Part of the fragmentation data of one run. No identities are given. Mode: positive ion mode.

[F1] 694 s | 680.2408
{"Mz": [640.859,582.902,582.034,554.908,553.234,553.054,539.793,530.004,475.907,383.885,366.139,365.132,365.081,339.099,338.105,337.147,337.102,336.988,277.224,149.058],
 "intensity": [4,5,4,5,5,5,4,5,6,5,31,100,6,6,9,4,46,5,4,6]}

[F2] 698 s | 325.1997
{"Mz": [325.200,321.998,313.960,303.060,300.846,298.958,291.964,290.361,287.904,284.892,281.094,270.824,268.891,266.972,264.990,248.037,245.049,229.965,229.040,228.986,211.914,155.975,154.940,153.970,130.966,125.095,105.033,98.979],
 "intensity": [100,6,10,6,15,6,8,7,5,10,6,5,5,7,7,6,6,8,8,7,7,6,5,6,7,6,7,9]}

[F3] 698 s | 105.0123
{"Mz": [95.052,77.367,77.043],
 "intensity": [94,46,100]}

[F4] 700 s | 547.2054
{"Mz": [527.000,513.364,451.055,411.796,367.990,365.138,343.094,339.105,338.107,337.195,337.104,261.108,233.081,133.977,115.961],
 "intensity": [6,5,5,7,6,5,5,4,25,6,100,5,22,5,6]}

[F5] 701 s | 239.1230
{"Mz": [229.946,223.951,218.999,215.888,211.933,206.936,203.913,195.051,193.930,190.965,188.924,179.112,174.824,172.955,171.929,170.914,168.919,165.076,164.078,163.074,163.048,163.007,106.034,105.031,93.976],
 "intensity": [9,9,7,4,7,7,8,9,8,5,5,6,8,5,5,18,4,12,9,100,5,6,5,35,8]}

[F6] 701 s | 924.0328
{"Mz": [922.011,789.987,677.973],
 "intensity": [100,12,5]}

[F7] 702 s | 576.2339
{"Mz": [556.785,549.886,546.070,544.867,516.790,492.025,487.819,480.096,458.927,456.839,453.355,450.791,438.901,432.785,419.001,411.751,366.145,365.137,365.043,348.856,338.115,337.104,261.113,215.025,164.997,163.076,149.060,105.037],
 "intensity": [4,5,5,5,5,9,6,7,5,5,5,5,5,5,6,5,24,31,5,5,7,100,28,5,5,12,5,8]}

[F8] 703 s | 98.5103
{"Mz": [96.008,87.004,80.966],
 "intensity": [100,83,33]}

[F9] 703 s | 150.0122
{"Mz": [150.015,140.944,132.058,131.928,118.027,106.037,105.034,95.050,88.014,77.039],
 "intensity": [21,5,10,6,6,20,100,6,6,7]}

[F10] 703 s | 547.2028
{"Mz": [526.990,500.495,499.746,483.958,480.795,449.780,442.657,432.771,408.805,402.709,387.303,385.723,370.336,350.940,339.114,338.106,337.104,337.065,324.935,269.056,268.887,234.077,233.080,228.887,163.076],
 "intensity": [12,5,4,6,6,4,5,5,7,4,4,4,6,4,13,32,100,9,4,5,4,7,22,5,7]}

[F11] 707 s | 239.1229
{"Mz": [217.940,216.920,215.941,214.942,213.944,211.925,206.933,199.929,194.033,193.929,188.926,174.897,172.913,171.931,170.914,164.075,163.075,155.974,150.983,149.059,143.107,133.025,117.091,105.033],
 "intensity": [4,6,4,6,6,5,7,6,6,8,15,7,5,8,5,10,100,5,5,5,5,5,7,70]}

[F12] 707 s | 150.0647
{"Mz": [150.063,140.951,132.005,106.035,105.033,77.038],
 "intensity": [94,13,10,24,100,19]}

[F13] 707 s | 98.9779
{"Mz": [97.011,96.009,88.004,87.000],
 "intensity": [15,100,24,65]}

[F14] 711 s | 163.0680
{"Mz": [132.037,116.002,106.035,105.032,100.971],
 "intensity": [15,12,12,100,14]}

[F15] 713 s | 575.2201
{"Mz": [532.801,518.982,510.419,509.880,496.802,479.729,478.404,477.734,468.037,452.712,450.811,441.926,426.829,383.090,367.136,366.138,366.111,365.135,339.110,338.107,337.106,335.015,292.173,284.870,262.115,261.109,233.078,193.115],
 "intensity": [8,7,7,7,9,9,11,10,7,9,7,8,7,9,15,9,6,100,11,35,88,9,7,9,10,33,8,13]}

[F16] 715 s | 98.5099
{"Mz": [96.009,88.005,87.082,87.004],
 "intensity": [73,42,21,100]}

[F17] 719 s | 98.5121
{"Mz": [97.009,96.054,96.003,90.952,90.939,87.005,86.006,80.946],
 "intensity": [22,13,38,14,16,100,19,17]}

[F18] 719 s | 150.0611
{"Mz": [150.062,146.020,132.003,131.927,127.969,126.042,123.020,122.016,118.030,106.036,105.033],
 "intensity": [76,6,9,5,5,8,10,12,5,18,100]}

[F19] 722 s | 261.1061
{"Mz": [258.993,243.990,239.049,238.930,237.061,233.044,219.026,213.950,210.885,207.152,199.096,194.992,194.933,183.100,165.988,154.940,139.074,116.965,105.034],
 "intensity": [38,28,37,100,41,38,23,35,37,55,35,28,37,30,35,37,32,25,27]}

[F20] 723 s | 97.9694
{"Mz": [96.010,95.012,90.947,87.001,86.005],
 "intensity": [100,16,13,27,18]}

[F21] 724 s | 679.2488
{"Mz": [654.160,366.140,365.136,365.081,338.109,337.104,149.057],
 "intensity": [5,26,100,6,5,45,4]}

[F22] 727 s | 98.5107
{"Mz": [96.012,87.993,87.004],
 "intensity": [86,30,100]}

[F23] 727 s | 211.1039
{"Mz": [193.927,150.064,149.059,105.033],
 "intensity": [4,10,100,33]}

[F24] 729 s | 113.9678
{"Mz": [108.951,100.945,97.062,91.022,90.949],
 "intensity": [10,40,7,10,100]}

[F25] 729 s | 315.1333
{"Mz": [150.062,149.059,105.033],
 "intensity": [15,100,11]}

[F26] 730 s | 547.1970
{"Mz": [526.993,490.303,440.476,338.107,337.103,260.034,233.076],
 "intensity": [6,5,4,25,100,4,18]}

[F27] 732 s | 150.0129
{"Mz": [150.015,148.016,139.965,132.003,122.017,108.992,106.026,105.032,105.003,99.002,91.048,77.036],
 "intensity": [18,5,7,12,5,5,6,100,6,8,7,5]}

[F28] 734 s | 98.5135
{"Mz": [96.010,87.005,86.008,80.051],
 "intensity": [59,100,29,23]}

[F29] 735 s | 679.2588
{"Mz": [625.976,589.240,536.910,517.995,511.902,467.022,366.141,365.135,365.060,339.115,338.110,337.102,149.057,105.033],
 "intensity": [4,5,5,5,4,6,22,100,6,4,4,55,8,6]}

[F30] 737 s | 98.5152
{"Mz": [96.009,90.948,87.003],
 "intensity": [100,51,41]}

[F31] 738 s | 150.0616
{"Mz": [150.063,138.950,136.056,131.977,108.962,106.030,105.033,104.943,95.053],
 "intensity": [96,9,11,7,10,12,100,5,9]}

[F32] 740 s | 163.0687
{"Mz": [149.083,145.058,143.959,139.048,132.965,118.997,118.936,116.976,106.035,105.034],
 "intensity": [19,11,16,16,11,16,15,12,23,100]}

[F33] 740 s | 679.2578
{"Mz": [638.384,635.695,605.484,544.772,542.379,442.806,410.913,366.141,365.137,365.059,338.111,337.103,245.016,209.028,149.011],
 "intensity": [5,4,4,5,4,4,5,25,100,6,11,34,5,4,6]}

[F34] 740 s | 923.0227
{"Mz": [923.015,808.000,790.994,789.991,769.981,678.976,677.976,565.966,563.968,560.077,545.951,543.957,453.949,433.946,431.947,342.920,341.933,321.929,320.915,319.936,299.927,259.932,250.911,247.935,246.919,245.933,236.958,229.924],
 "intensity": [100,5,10,54,6,6,37,27,4,4,8,5,11,5,4,4,6,9,5,7,5,7,6,21,5,8,4,5]}

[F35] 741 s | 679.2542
{"Mz": [648.240,645.899,631.697,628.222,613.896,592.966,582.301,574.898,570.767,532.770,509.512,504.929,467.027,451.042,445.449,424.062,397.214,386.800,367.141,366.143,365.135,365.083,349.110,340.110,338.104,337.105,282.084],
 "intensity": [6,6,4,4,6,4,5,4,4,4,5,5,4,4,6,4,5,5,7,33,100,9,4,4,11,67,5]}

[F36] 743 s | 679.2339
{"Mz": [366.139,365.134,338.107,337.105,163.071,149.061],
 "intensity": [26,100,11,60,4,4]}

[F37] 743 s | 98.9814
{"Mz": [98.983,96.008,87.002],
 "intensity": [100,40,16]}

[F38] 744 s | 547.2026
{"Mz": [526.996,466.930,458.293,339.118,339.091,338.107,337.105,337.069,234.085,233.081,115.960,105.034],
 "intensity": [6,6,6,4,5,24,100,12,6,7,6,4]}

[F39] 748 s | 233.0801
{"Mz": [233.078,218.073,215.023,212.944,211.940,209.998,209.065,208.938,205.978,204.944,201.001,197.013,188.927,180.002,171.918,171.035,170.905,168.969,160.984,150.987,113.963,106.035,105.035,77.039],
 "intensity": [100,9,10,2,3,1,2,2,2,1,1,6,2,2,2,2,2,3,2,2,3,3,5,2]}

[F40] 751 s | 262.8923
{"Mz": [261.112,261.075,261.033,242.890,239.005,237.065,237.003,236.904,229.067,216.976,210.896,203.034,190.962,155.977,123.112,116.001,105.033,101.055],
 "intensity": [100,7,9,7,13,7,7,10,7,7,8,7,6,9,6,6,18,11]}

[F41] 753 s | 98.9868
{"Mz": [98.985,96.877,96.011,87.004,77.993],
 "intensity": [100,5,11,42,10]}

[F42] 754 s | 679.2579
{"Mz": [633.949,609.731,591.652,586.965,578.383,557.073,522.995,487.814,366.138,365.137,338.106,337.103,252.898,233.076,163.070,150.058],
 "intensity": [5,4,5,6,7,6,6,4,20,100,22,78,4,4,4,5]}

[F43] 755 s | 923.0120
{"Mz": [923.012,790.993,789.989,678.968,677.975,657.974,566.967,565.960,545.958,543.954,454.936,453.947,451.951,433.943,431.943,413.934,411.944,342.916,339.941,321.931,319.935,299.931,256.967,250.910,247.934,245.937,229.920,175.985],
 "intensity": [100,14,77,9,48,6,7,20,6,6,8,6,6,10,9,6,7,6,8,10,8,8,6,10,25,11,5,7]}

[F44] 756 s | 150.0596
{"Mz": [150.063,144.982,132.002,131.931,122.966,116.972,106.038,105.033,104.010],
 "intensity": [33,5,5,6,5,5,16,100,8]}

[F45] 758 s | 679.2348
{"Mz": [586.888,367.145,366.145,365.137,365.089,338.102,337.105,312.061],
 "intensity": [5,6,17,100,6,7,56,5]}

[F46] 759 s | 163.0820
{"Mz": [151.113,151.068,144.000,138.985,135.959,135.041,120.092,117.977,106.040,105.032],
 "intensity": [8,9,9,7,11,7,7,7,16,100]}

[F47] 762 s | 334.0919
{"Mz": [334.097,150.060,149.060,105.033],
 "intensity": [7,6,100,11]}

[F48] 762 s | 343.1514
{"Mz": [164.079,163.075,149.060,105.034],
 "intensity": [11,100,5,27]}

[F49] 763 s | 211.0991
{"Mz": [151.036,150.072,150.057,149.059,106.036,105.034],
 "intensity": [5,6,8,100,11,50]}

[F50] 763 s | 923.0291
{"Mz": [790.981,789.992,678.979,678.924,677.975,675.977,657.964,566.946,565.963,563.966,545.951,543.965,454.941,453.948,433.944,342.921,341.935,321.927,320.916,319.932,256.968,249.925,247.931,246.919,245.941,230.931,229.923,227.922],
 "intensity": [11,100,20,6,61,10,10,11,28,8,9,7,8,9,11,7,8,22,10,13,6,7,35,6,10,5,11,8]}

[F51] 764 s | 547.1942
{"Mz": [338.110,337.103,233.078],
 "intensity": [15,100,10]}

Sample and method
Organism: Homo sapiens
MS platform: maXis
This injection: material: feces
Dataset: Danone fermentation study
